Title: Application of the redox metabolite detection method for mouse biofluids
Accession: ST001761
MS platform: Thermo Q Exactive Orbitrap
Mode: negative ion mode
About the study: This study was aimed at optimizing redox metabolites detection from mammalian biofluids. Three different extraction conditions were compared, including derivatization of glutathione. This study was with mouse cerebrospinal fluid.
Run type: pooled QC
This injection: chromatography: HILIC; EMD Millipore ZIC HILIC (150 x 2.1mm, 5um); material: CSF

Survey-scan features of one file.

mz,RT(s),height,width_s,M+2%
183.103,184,3.3e4,17,-
179.989,186,1.9e5,71,-
178.999,186,9.8e4,45,-
133.066,186,3.0e4,62,-
212.835,186,2.9e4,12,-
379.992,186,2.3e4,11,-
174.041,187,2.0e5,18,-
124.994,187,1.7e5,11,-
122.995,187,1.6e5,56,-
178.984,187,1.2e5,32,-
291.983,187,1.0e5,18,-
165.997,187,8.9e4,53,-
100.040,187,6.1e4,20,-
161.046,187,5.1e4,24,-
490.881,187,4.5e4,20,-
199.982,187,4.4e4,12,-
151.993,187,4.1e4,44,-
109.041,187,4.1e4,26,-
243.015,187,4.0e4,12,-
221.182,187,3.1e4,3,-
533.993,187,2.7e4,3,-
311.915,187,2.4e4,15,-
124.040,187,2.3e4,8,-
122.007,189,1.5e5,38,-
205.035,189,8.9e4,24,-
480.891,189,8.4e4,16,-
133.994,189,6.8e4,53,-
122.033,189,5.4e4,32,-
123.056,189,3.7e4,18,-
242.004,189,3.3e4,15,-
116.080,189,3.0e4,9,-
222.971,189,2.3e4,9,-
223.076,189,2.3e4,3,-
177.997,190,9.8e4,18,-
181.991,190,6.9e4,54,-
93.019,190,4.6e4,17,-
216.023,190,4.5e4,11,-
449.970,190,3.8e4,22,-
414.920,190,3.7e4,12,-
159.066,190,3.2e4,23,-
134.047,190,3.2e4,21,-
223.985,191,2.9e5,44,-
462.900,191,5.5e4,12,-
396.999,192,2.4e5,22,-
378.988,192,1.2e5,17,-
392.986,192,1.2e5,14,-
158.010,192,8.9e4,15,-
694.894,192,5.2e4,10,-
259.046,192,5.0e4,17,-
387.957,192,4.8e4,3,-
220.147,192,4.8e4,12,-
262.919,192,3.2e4,15,-
153.959,192,2.8e4,9,-
162.993,192,2.8e4,56,-
137.024,192,2.6e4,8,-
337.206,192,2.5e4,6,-
241.083,192,2.5e4,9,-
155.000,192,2.3e4,6,-
224.083,193,3.9e4,8,-
195.004,193,1.6e5,62,-
198.990,193,6.5e4,36,-
121.983,193,6.0e4,60,-
113.024,193,4.3e4,14,-
112.012,193,3.9e4,11,-
182.484,193,3.5e4,8,-
166.051,193,2.6e4,36,-
246.989,194,4.3e4,6,-
215.020,195,4.0e5,17,-
152.971,195,3.9e5,26,-
151.963,195,2.9e5,23,-
117.056,195,2.2e5,20,-
168.966,195,1.4e5,24,-
179.000,195,1.1e5,14,-
216.933,195,1.0e5,26,-
367.981,195,8.9e4,13,-
230.994,195,5.7e4,9,-
135.045,195,5.4e4,176,-
223.134,195,3.2e4,8,-
277.144,195,2.8e4,5,-
234.158,195,2.6e4,8,-
368.974,196,7.7e4,14,-
106.996,196,7.1e4,8,-
149.994,196,6.1e4,18,-
301.995,196,4.8e4,9,-
398.002,196,4.8e4,18,-
283.256,196,4.4e4,9,-
168.992,196,4.3e4,12,-
170.028,196,3.8e4,6,-
130.999,196,3.8e4,6,-
236.174,196,2.6e4,9,-
240.997,197,4.1e4,10,-
260.923,198,2.1e5,26,-
152.982,198,1.3e5,7,-
178.984,198,1.1e5,21,-
220.018,198,4.6e4,8,-
99.045,198,4.4e4,21,-
672.910,198,3.4e4,13,-
554.884,198,3.1e4,9,-
321.975,198,2.8e4,14,-
422.940,198,2.6e4,7,-
261.025,199,5.3e4,7,-
488.911,199,6.4e4,13,-
148.023,199,4.6e4,7,-
121.998,199,2.5e4,7,-
375.940,200,4.4e4,16,-
448.919,201,3.6e5,15,18
404.929,201,1.0e5,16,-
413.954,201,9.0e4,4,-
94.995,201,6.4e4,13,-
151.051,201,5.5e4,9,-
230.955,201,5.0e4,6,-
134.047,201,4.3e4,7,-
563.916,201,4.3e4,12,-
212.974,201,3.9e4,12,-
277.984,201,3.9e4,4,-
103.040,201,2.9e4,6,-
298.943,201,2.8e4,4,-
297.280,201,2.4e4,6,-
297.244,202,2.6e4,49,-
151.999,202,1.8e5,15,-
426.898,202,1.4e5,12,-
898.850,202,9.9e4,9,-
154.969,202,7.4e4,6,-
169.087,202,4.8e4,18,-
262.962,202,4.4e4,7,-
258.977,202,3.9e4,4,-
169.123,202,3.8e4,17,-
78.011,202,3.7e4,7,-
490.412,202,3.4e4,4,-
233.191,202,2.9e4,6,-
323.982,202,2.9e4,4,-
262.153,202,2.6e4,4,-
876.868,204,2.9e5,10,-
167.994,204,2.1e5,16,-
173.009,204,5.8e4,9,-
504.914,204,3.6e4,6,-
234.158,204,3.4e4,4,-
296.956,204,3.0e4,4,-
299.044,204,2.5e4,4,-
430.928,205,3.1e5,15,-
854.887,205,2.5e5,10,39
184.969,205,2.0e5,6,-
93.035,205,2.0e5,182,-
106.736,205,9.5e4,13,-
96.999,205,9.2e4,44,-
308.959,205,7.7e4,7,-
169.014,205,7.2e4,9,-
154.996,205,7.2e4,6,-
295.964,205,5.8e4,7,-
274.954,205,4.4e4,6,-
294.180,205,4.2e4,3,-
226.018,205,4.2e4,3,-
241.144,205,3.4e4,4,-
311.296,205,3.4e4,7,-
139.963,207,2.8e5,19,-
141.955,207,2.1e5,12,-
95.014,207,1.5e5,18,-
144.959,207,1.4e5,15,-
79.019,207,9.0e4,9,-
111.990,207,5.6e4,7,-
139.076,207,5.5e4,10,-
464.893,207,4.0e4,6,-
353.200,207,3.5e4,6,-
426.914,208,2.7e5,13,-
152.995,208,2.2e5,12,-
383.951,208,1.3e5,16,-
200.956,208,1.3e5,13,-
157.962,208,1.3e5,10,-
80.980,208,7.9e4,15,-
109.983,210,2.8e5,12,-
844.897,210,2.7e5,9,-
113.960,210,2.6e5,16,-
153.007,210,2.0e5,21,-
384.943,210,1.4e5,12,-
322.980,210,1.2e5,6,-
417.951,210,1.0e5,6,-
268.046,210,1.0e5,7,-
293.952,210,8.6e4,9,-
242.221,210,8.5e4,4,-
426.984,210,8.0e4,6,-
459.327,210,6.7e4,4,-
92.014,211,2.5e5,19,-
426.976,211,1.8e5,12,-
152.983,213,3.6e5,12,-
212.965,213,2.8e5,12,-
153.986,213,2.3e5,7,-
109.987,213,2.3e5,12,-
108.975,213,2.2e5,15,-
99.009,213,1.9e5,10,-
258.030,213,1.6e5,7,-
531.943,213,1.5e5,4,-
291.949,213,1.5e5,10,-
71.014,213,1.5e5,12,-
418.943,213,1.3e5,6,-
366.970,213,1.3e5,7,-
345.047,213,1.3e5,4,-
227.071,213,1.2e5,9,-
302.967,214,2.3e5,13,-
661.122,214,9.7e4,10,-
152.995,214,3.2e5,6,-
105.022,214,2.1e5,16,-
91.773,214,1.5e5,7,-
618.957,214,1.3e5,6,-
394.877,215,6.5e4,6,-
155.976,216,3.8e5,21,-
823.916,216,3.6e5,10,-
161.009,216,2.6e5,15,-
92.998,216,2.2e5,12,-
372.958,216,1.8e5,4,-
175.025,216,1.7e5,6,-
155.963,217,3.1e5,19,-
262.989,219,3.7e5,4,-
395.175,219,2.4e5,4,-
343.967,219,1.9e5,7,-
257.951,220,3.4e5,12,-
353.974,221,2.7e5,3,-
277.983,224,3.3e5,3,-
394.757,226,3.8e5,7,-
395.171,230,1.7e5,6,-
258.485,245,2.6e5,31,-
233.986,255,4.1e5,3,-
290.991,255,3.8e5,4,-
279.233,257,3.5e5,77,-
235.977,257,2.7e5,6,-
258.020,258,4.0e5,5,-
257.947,258,2.8e5,7,-
661.122,258,2.5e5,6,-
394.916,260,1.8e5,3,-
297.047,261,1.5e5,4,-
282.252,261,2.8e5,84,-
101.061,263,2.5e5,13,-
185.009,263,1.1e5,6,-
372.957,264,1.2e5,6,-
291.974,264,3.8e5,17,-
265.148,264,3.0e5,77,-
584.977,264,2.9e5,9,-
87.996,264,2.6e5,4,-
506.948,264,2.0e5,4,-
87.995,264,1.8e5,4,-
228.951,264,1.5e5,13,-
343.967,264,1.5e5,8,-
234.985,264,1.2e5,10,-
261.150,264,1.2e5,12,-
594.979,264,1.2e5,10,-
351.012,264,9.7e4,8,-
267.233,265,1.2e5,36,-
241.217,267,3.8e5,67,-
71.014,267,1.7e5,13,-
258.999,267,1.6e5,4,-
135.030,268,3.4e5,10,-
306.019,268,1.2e5,14,-
223.028,268,1.0e5,6,-
472.942,268,9.0e4,4,-
249.149,268,8.1e4,14,-
587.996,268,4.8e4,6,-
95.980,270,2.2e5,12,-
161.009,270,1.6e5,16,-
228.205,270,1.6e5,17,-
242.221,270,1.1e5,4,-
133.087,270,8.5e4,16,-
367.358,270,4.9e4,6,-
432.921,270,4.9e4,6,-
394.916,271,5.5e4,9,-
689.155,271,5.1e4,12,-
93.035,271,2.1e5,69,-
531.943,271,1.9e5,12,-
428.933,271,1.7e5,12,-
586.993,271,1.7e5,6,-
99.009,271,1.6e5,60,-
239.060,271,1.4e5,6,-
814.922,271,1.3e5,34,-
394.758,271,1.1e5,5,-
383.968,271,9.4e4,6,-
394.877,271,7.4e4,13,-
225.186,271,6.2e4,4,-
88.004,274,9.0e4,18,-
129.056,274,9.0e4,10,-
227.071,274,8.8e4,4,-
257.240,274,5.7e4,4,-
292.965,274,4.9e4,6,-
395.015,274,4.8e4,7,-
121.030,276,4.0e5,76,-
170.010,276,1.6e5,25,-
159.985,276,8.9e4,12,-
261.990,276,5.9e4,4,-
199.018,277,3.5e5,37,-
168.082,277,1.9e5,71,-
284.267,277,1.1e5,18,-
200.010,277,1.1e5,33,-
231.012,277,7.2e4,7,-
185.155,277,6.8e4,6,-
553.004,277,6.0e4,9,-
277.029,277,4.2e4,10,-
661.122,278,1.4e5,6,-
532.946,278,4.4e4,6,-
319.003,279,2.8e5,19,-
100.986,279,2.6e5,90,-
398.968,279,2.2e5,6,-
205.160,279,1.2e5,40,-
173.008,279,1.1e5,13,-
135.945,279,1.1e5,49,-
235.170,279,9.8e4,45,-
365.992,279,7.0e4,9,-
134.007,279,6.5e4,28,-
367.358,279,6.0e4,6,-
555.021,279,5.2e4,4,-
235.121,279,4.9e4,9,-
266.151,279,3.8e4,4,-
170.020,280,2.9e5,36,-
531.944,280,2.1e5,5,-
321.019,280,7.7e4,4,-
250.145,280,7.3e4,11,-
761.971,280,7.3e4,7,-
472.942,280,6.3e4,6,-
90.971,280,6.3e4,9,-
371.066,280,6.1e4,6,-
96.985,280,4.9e4,9,-
262.977,280,4.6e4,9,-
561.991,280,4.6e4,7,-
383.968,280,4.6e4,3,-
269.248,282,2.1e5,78,-
165.019,282,2.0e5,79,-
196.040,282,1.8e5,34,-
181.051,282,1.8e5,25,-
112.052,282,1.8e5,18,-
297.047,282,1.7e5,67,-
199.022,282,9.1e4,9,-
340.204,282,8.2e4,12,-
727.999,282,8.0e4,9,-
118.041,282,7.4e4,15,-
241.145,282,2.7e4,6,-
259.963,283,4.3e4,3,-
95.980,283,2.7e5,61,-
173.009,283,1.3e5,13,-
254.221,283,1.2e5,10,-
123.009,283,1.0e5,43,-
780.952,283,9.1e4,33,-
227.071,283,8.3e4,4,-
185.009,283,7.3e4,12,-
228.024,283,7.3e4,9,-
257.869,283,6.1e4,19,-
92.022,283,5.7e4,6,-
418.942,283,5.1e4,7,-
320.007,283,5.1e4,13,-
122.001,283,4.8e4,6,-
311.295,283,3.8e4,3,-
211.010,285,8.5e4,22,-
239.202,285,7.0e4,7,-
278.012,285,4.6e4,10,-
239.140,285,3.6e4,6,-
327.180,285,2.6e4,6,-
399.960,285,2.5e4,6,-
760.968,286,2.7e5,37,-
726.996,286,2.7e5,31,-
326.188,286,1.0e5,42,-
143.071,286,1.0e5,10,-
163.062,286,9.9e4,13,-
213.186,286,9.8e4,9,-
214.009,286,9.2e4,16,-
459.327,286,8.4e4,10,-
154.996,286,7.5e4,7,-
154.981,286,7.4e4,18,-
288.917,286,7.4e4,6,-
145.123,286,6.5e4,42,-
84.331,286,5.9e4,30,-
84.332,286,5.7e4,25,-
277.017,286,5.7e4,7,-
276.010,286,5.4e4,8,-
395.055,286,5.3e4,9,-
145.014,286,4.6e4,6,-
299.045,286,4.0e4,4,-
78.906,286,4.0e4,10,-
126.986,288,3.3e5,36,-
186.041,288,2.8e5,19,-
185.112,288,1.3e5,266,-
202.036,288,1.1e5,16,-
228.996,288,6.3e4,9,-
262.983,288,5.6e4,3,-
154.015,288,5.2e4,18,-
233.976,288,4.4e4,6,-
153.992,289,3.4e5,7,-
87.045,289,2.2e5,242,-
384.975,289,1.4e5,31,-
101.024,289,1.4e5,58,-
276.982,289,1.0e5,4,-
339.084,289,7.1e4,20,-
228.024,289,6.8e4,7,-
258.011,289,5.0e4,7,-
352.981,289,3.5e4,4,-
454.318,289,2.8e4,4,-
298.047,289,2.7e4,4,-
413.084,291,2.8e5,27,-
166.054,291,2.3e5,90,-
115.004,291,1.8e5,24,-
237.125,291,1.3e5,63,-
130.051,291,8.7e4,25,-
173.096,291,7.0e4,18,-
197.480,291,6.8e4,6,-
82.996,291,4.5e4,12,-
141.092,291,4.3e4,6,-
